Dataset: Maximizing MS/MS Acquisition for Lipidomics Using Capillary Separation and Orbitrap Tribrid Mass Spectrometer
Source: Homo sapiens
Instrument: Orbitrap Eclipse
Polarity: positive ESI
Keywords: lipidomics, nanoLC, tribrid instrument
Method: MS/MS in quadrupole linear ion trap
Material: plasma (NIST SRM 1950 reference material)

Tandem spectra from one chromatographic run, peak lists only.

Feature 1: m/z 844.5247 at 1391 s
    (71.001,0.02)
    (86.098,0.06)
    (95.126,0.02)
    (162.935,0.07)
    (184.040,0.26)
    (247.229,0.02)
    (252.257,0.10)
    (256.166,0.02)
    (264.284,1.00)
    (265.101,0.02)
    (282.336,0.12)
    (502.352,0.03)
    (502.664,0.05)
    (504.594,0.07)
    (520.504,0.18)
    (661.538,0.08)
    (682.678,0.02)
    (785.514,0.18)

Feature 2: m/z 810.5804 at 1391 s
    (86.119,0.05)
    (104.080,0.01)
    (125.033,0.02)
    (184.037,1.00)
    (185.003,0.14)
    (186.032,0.11)
    (186.959,0.03)
    (627.551,0.02)

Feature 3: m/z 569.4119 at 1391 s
    (254.990,0.16)
    (255.963,0.14)
    (323.121,0.32)
    (324.071,0.49)
    (338.088,0.13)
    (339.039,0.12)
    (340.088,0.17)
    (405.161,0.36)
    (406.222,1.00)
    (407.196,0.10)
    (408.156,0.22)
    (422.242,0.20)
    (458.295,0.19)
    (487.265,0.11)
    (488.251,0.73)
    (489.257,0.10)
    (490.238,0.42)
    (514.403,0.69)

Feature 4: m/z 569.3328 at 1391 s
    (257.033,0.15)
    (323.039,0.08)
    (324.068,0.17)
    (325.012,0.46)
    (326.982,0.07)
    (339.108,0.19)
    (341.001,0.17)
    (405.225,0.14)
    (406.145,0.25)
    (407.190,1.00)
    (409.165,0.25)
    (421.201,0.11)
    (423.168,0.21)
    (487.252,0.07)
    (488.245,0.10)
    (489.277,0.77)
    (491.302,0.35)
    (515.387,0.21)

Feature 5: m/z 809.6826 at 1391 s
    (86.065,0.06)
    (87.108,0.01)
    (104.083,0.01)
    (125.057,0.02)
    (183.999,1.00)
    (185.044,0.33)
    (186.060,0.23)
    (187.045,0.02)

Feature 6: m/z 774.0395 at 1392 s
    (81.057,0.18)
    (83.111,0.15)
    (95.050,0.25)
    (97.063,0.19)
    (109.099,0.18)
    (152.082,0.08)
    (180.109,0.09)
    (184.069,0.42)
    (266.254,0.08)
    (267.248,0.14)
    (281.188,0.08)
    (292.259,1.00)
    (310.372,0.41)
    (466.889,0.12)
    (475.915,0.24)
    (508.936,0.16)
    (519.749,0.10)
    (604.030,0.08)

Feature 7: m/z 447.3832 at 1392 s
    (57.031,0.17)
    (71.099,0.21)
    (72.979,0.07)
    (83.038,0.04)
    (85.112,0.16)
    (90.979,0.04)
    (97.071,0.05)
    (98.983,0.05)
    (135.046,0.09)
    (148.962,1.00)
    (165.189,0.26)
    (166.977,0.11)
    (181.115,0.05)
    (204.054,0.04)
    (223.120,0.04)
    (359.255,0.05)
    (361.061,0.26)
    (429.414,0.18)

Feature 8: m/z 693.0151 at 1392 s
    (184.058,1.00)
    (185.084,0.19)
    (382.968,0.15)
    (383.730,0.09)
    (424.739,0.28)
    (425.117,0.07)
    (425.804,0.08)
    (426.156,0.07)
    (439.848,0.10)
    (466.928,0.17)
    (482.037,0.09)
    (508.884,0.33)
    (524.053,0.20)
    (537.876,0.07)
    (551.064,0.70)
    (555.751,0.07)
    (582.887,0.14)
    (633.074,0.20)

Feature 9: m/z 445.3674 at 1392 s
    (56.997,0.18)
    (68.974,0.11)
    (71.105,0.19)
    (73.021,0.17)
    (81.009,0.10)
    (83.055,0.13)
    (91.048,0.17)
    (139.120,0.38)
    (149.021,0.20)
    (165.006,0.16)
    (167.040,0.12)
    (185.075,0.25)
    (186.115,0.17)
    (203.149,1.00)
    (204.104,0.55)
    (307.344,0.10)
    (341.012,0.11)
    (358.973,0.62)

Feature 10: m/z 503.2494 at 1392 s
    (86.056,0.05)
    (148.967,0.06)
    (167.036,0.06)
    (254.853,0.17)
    (268.984,0.11)
    (271.099,0.09)
    (298.988,0.14)
    (337.121,0.78)
    (339.117,0.18)
    (344.962,0.05)
    (353.087,0.18)
    (391.224,0.04)
    (415.019,0.06)
    (419.183,1.00)
    (421.214,0.57)
    (437.209,0.09)
    (447.366,0.10)
    (485.254,0.06)

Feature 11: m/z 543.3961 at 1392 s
    (319.267,0.01)
    (375.239,0.10)
    (431.305,1.00)
    (487.324,0.53)

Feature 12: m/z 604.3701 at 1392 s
    (184.082,0.04)
    (283.086,0.01)
    (297.016,0.01)
    (314.058,0.01)
    (314.388,0.05)
    (406.275,0.01)
    (407.168,0.02)
    (427.292,0.27)
    (428.283,0.33)
    (429.253,1.00)
    (489.299,0.06)
    (491.205,0.04)
    (494.212,0.01)
    (550.300,0.02)
    (571.462,0.06)
    (573.282,0.04)

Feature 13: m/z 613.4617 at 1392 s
    (271.189,0.12)
    (295.163,0.05)
    (327.240,0.20)
    (331.195,0.10)
    (333.188,0.09)
    (351.278,0.10)
    (387.295,0.06)
    (389.246,0.18)
    (405.276,0.08)
    (445.418,0.56)
    (461.327,0.17)
    (471.447,0.06)
    (473.311,0.17)
    (501.300,1.00)
    (527.437,0.05)
    (529.458,0.08)
    (556.498,0.14)
    (557.470,0.98)

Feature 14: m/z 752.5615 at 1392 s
    (83.040,0.01)
    (86.069,0.09)
    (104.098,0.01)
    (125.008,0.01)
    (146.981,0.16)
    (183.074,0.01)
    (184.126,1.00)
    (395.020,0.02)
    (470.077,0.04)
    (547.568,0.09)
    (569.472,0.37)
    (693.466,0.19)

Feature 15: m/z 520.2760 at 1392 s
    (60.050,0.02)
    (86.063,0.06)
    (102.063,0.04)
    (104.137,0.54)
    (125.004,0.01)
    (159.020,0.02)
    (184.102,1.00)
    (258.053,0.03)
    (264.297,0.13)
    (282.316,0.02)
    (300.121,0.02)
    (337.137,0.05)
    (383.275,0.03)
    (419.154,0.07)
    (421.012,0.02)
    (429.341,0.02)
    (502.380,0.15)
    (503.296,0.14)

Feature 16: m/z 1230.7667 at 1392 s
    (126.061,0.22)
    (138.145,0.15)
    (186.047,0.10)
    (204.055,0.25)
    (264.279,0.84)
    (265.200,1.00)
    (266.290,0.39)
    (282.302,0.15)
    (502.379,0.12)
    (503.383,0.29)
    (504.384,0.13)
    (504.809,0.09)
    (520.529,0.18)
    (521.557,0.55)
    (522.390,0.20)
    (522.806,0.14)
    (523.496,0.16)
    (846.539,0.12)

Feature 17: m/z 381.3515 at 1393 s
    (54.985,0.34)
    (56.959,0.46)
    (66.933,0.37)
    (69.073,0.90)
    (70.989,0.23)
    (81.015,0.67)
    (83.045,0.94)
    (93.098,0.23)
    (95.105,1.00)
    (97.047,0.87)
    (107.091,0.32)
    (111.047,0.41)
    (121.108,0.61)
    (123.089,0.32)
    (135.074,0.49)
    (161.178,0.21)
    (163.112,0.19)
    (265.154,0.47)

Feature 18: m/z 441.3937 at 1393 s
    (56.994,0.10)
    (83.041,0.15)
    (95.062,0.10)
    (99.040,1.00)
    (109.090,0.13)
    (120.958,0.10)
    (125.098,0.14)
    (153.023,0.12)
    (158.939,0.29)
    (171.147,0.14)
    (181.203,0.18)
    (189.003,0.12)
    (265.158,0.10)
    (315.065,0.11)
    (341.303,0.13)
    (352.078,0.38)
    (381.310,0.27)
    (385.195,0.17)

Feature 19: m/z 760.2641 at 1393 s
    (69.039,0.12)
    (71.054,0.22)
    (81.077,0.31)
    (83.058,0.28)
    (85.074,0.22)
    (97.065,0.15)
    (111.059,0.06)
    (123.086,0.21)
    (137.067,0.09)
    (184.009,1.00)
    (185.056,0.20)
    (186.059,0.16)
    (187.126,0.05)
    (238.181,0.11)
    (239.267,0.45)
    (256.175,0.06)
    (300.289,0.50)
    (522.016,0.39)

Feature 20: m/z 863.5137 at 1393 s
    (81.055,0.05)
    (86.033,0.12)
    (146.923,0.25)
    (184.027,0.07)
    (265.289,0.25)
    (268.111,0.05)
    (335.032,0.06)
    (339.241,0.26)
    (520.549,0.09)
    (521.564,0.17)
    (573.436,0.16)
    (595.518,1.00)
    (601.661,0.05)
    (603.588,0.25)
    (719.496,0.40)
    (778.657,0.74)
    (804.170,0.07)
    (845.748,0.07)

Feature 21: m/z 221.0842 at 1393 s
    (54.979,0.03)
    (57.037,0.05)
    (73.007,0.17)
    (74.916,0.06)
    (81.044,0.03)
    (83.046,0.03)
    (89.055,0.03)
    (90.972,0.15)
    (93.080,0.12)
    (95.083,0.03)
    (107.141,0.04)
    (109.128,0.04)
    (121.026,0.06)
    (123.116,0.03)
    (148.923,1.00)
    (176.946,0.08)
    (205.161,0.03)
    (209.027,0.08)

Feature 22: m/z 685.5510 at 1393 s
    (90.985,0.03)
    (184.119,0.07)
    (225.075,0.04)
    (272.227,0.05)
    (356.150,0.04)
    (358.877,0.08)
    (359.829,0.04)
    (360.199,0.03)
    (429.015,0.05)
    (430.197,0.04)
    (432.359,0.03)
    (526.444,0.04)
    (544.387,0.03)
    (555.320,0.04)
    (561.519,0.04)
    (570.155,0.04)
    (570.552,1.00)
    (571.029,0.03)

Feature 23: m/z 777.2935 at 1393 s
    (68.991,0.11)
    (71.021,0.17)
    (83.108,0.23)
    (85.080,0.18)
    (95.118,0.52)
    (97.057,0.17)
    (109.094,0.33)
    (123.029,0.22)
    (137.105,0.11)
    (183.996,0.23)
    (221.248,0.07)
    (238.279,0.14)
    (239.217,0.63)
    (300.327,1.00)
    (522.042,0.64)
    (594.513,0.13)
    (717.008,0.07)
    (760.312,0.67)

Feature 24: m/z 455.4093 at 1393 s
    (57.003,0.14)
    (80.954,0.06)
    (85.010,0.06)
    (88.073,0.28)
    (109.122,0.15)
    (111.113,0.10)
    (123.021,0.09)
    (125.049,0.07)
    (149.105,0.10)
    (167.147,0.09)
    (177.155,0.08)
    (213.151,0.10)
    (231.191,1.00)
    (343.000,0.06)
    (343.328,0.06)
    (368.334,0.08)
    (399.198,0.29)
    (437.463,0.17)

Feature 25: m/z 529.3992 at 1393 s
    (59.986,0.01)
    (102.133,0.03)
    (104.071,0.70)
    (125.047,0.01)
    (184.102,1.00)
    (258.172,0.03)
    (346.384,0.03)
    (417.208,0.02)
    (452.331,0.01)
    (473.330,0.03)
    (511.457,0.18)

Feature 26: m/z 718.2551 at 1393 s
    (71.073,0.01)
    (73.990,0.01)
    (85.062,0.01)
    (104.075,0.02)
    (146.945,0.10)
    (184.145,0.14)
    (185.112,0.02)
    (257.909,0.03)
    (258.268,0.65)
    (259.242,1.00)
    (259.829,0.02)
    (573.593,0.05)
    (595.133,0.01)
    (595.529,0.17)

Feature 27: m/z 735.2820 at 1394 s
    (162.903,0.01)
    (184.053,0.15)
    (258.165,0.65)
    (259.281,1.00)
    (260.056,0.02)
    (553.460,0.01)
    (595.387,0.02)
    (718.272,0.01)
    (719.309,0.39)

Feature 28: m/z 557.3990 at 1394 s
    (95.086,0.03)
    (271.067,0.02)
    (327.309,0.03)
    (333.154,0.18)
    (351.229,0.04)
    (361.209,0.02)
    (371.160,0.07)
    (389.242,0.28)
    (415.236,0.03)
    (417.222,0.05)
    (427.261,0.03)
    (445.288,0.34)
    (471.381,0.06)
    (473.347,1.00)
    (475.324,0.19)
    (483.414,0.03)
    (501.414,0.28)
    (539.356,0.03)

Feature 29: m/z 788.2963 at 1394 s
    (71.020,0.03)
    (80.994,0.03)
    (86.039,0.04)
    (95.117,0.05)
    (97.025,0.02)
    (109.085,0.03)
    (124.848,0.02)
    (184.136,1.00)
    (184.814,0.02)
    (185.164,0.03)
    (186.147,0.04)
    (197.158,0.02)
    (266.292,0.03)
    (267.322,0.30)
    (310.185,0.24)
    (310.717,0.02)
    (647.442,0.05)
    (647.867,0.02)

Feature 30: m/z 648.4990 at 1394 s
    (184.024,0.58)
    (295.145,0.17)
    (327.102,0.15)
    (331.190,0.23)
    (333.138,0.12)
    (351.140,0.18)
    (387.204,0.29)
    (389.198,0.23)
    (405.192,0.08)
    (407.224,0.08)
    (445.282,0.62)
    (461.476,0.11)
    (473.359,0.32)
    (501.368,0.53)
    (536.245,0.07)
    (555.436,0.30)
    (557.423,1.00)
    (613.544,0.80)
